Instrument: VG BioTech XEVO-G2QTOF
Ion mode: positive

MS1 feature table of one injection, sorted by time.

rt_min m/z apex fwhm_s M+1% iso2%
5.31 612.163 4.2e2 2 - -
5.32 513.193 5.3e2 1 - -
5.32 597.196 3.9e2 1 - -
5.32 467.167 3.9e2 1 - -
5.32 565.214 7.8e2 1 - -
5.32 1120.359 6.2e2 3 - -
5.32 495.193 6.5e2 2 - -
5.32 672.212 5.3e2 3 - -
5.32 125.060 3.8e2 3 - -
5.32 573.149 6.2e2 1 - -
5.32 738.351 5.4e2 1 - -
5.32 610.713 4.5e2 1 49 -
5.33 651.193 5.2e2 1 - -
5.33 631.264 8.1e2 1 - -
5.33 1021.370 4.3e2 2 - -
5.33 363.108 1.1e3 3 19 -
5.33 552.240 9.8e2 2 - -
5.33 307.170 5.5e2 1 - -
5.33 561.732 4.0e2 0 - -
5.34 719.327 5.0e2 3 - -
5.34 738.324 4.2e2 1 - -
5.34 612.261 9.6e2 2 - -
5.34 431.224 4.4e2 1 - -
5.34 428.190 6.2e2 3 - -
5.34 202.115 4.1e2 2 - -
5.34 513.197 7.3e2 1 - -
5.34 747.126 3.9e2 1 - -
5.34 311.232 3.9e2 1 - -
5.34 583.222 7.4e2 1 - -
5.34 581.204 5.2e2 1 - -
5.35 738.342 8.4e2 3 - -
5.35 276.627 5.3e2 1 - -
5.35 1137.362 9.9e2 1 - -
5.35 552.223 5.1e2 2 - -
5.35 621.183 4.7e2 3 - -
5.35 607.145 7.7e2 2 - -
5.35 725.363 4.3e2 2 - -
5.35 566.213 4.3e2 1 - -
5.36 581.213 4.6e2 1 - -
5.36 409.238 4.4e2 1 - -
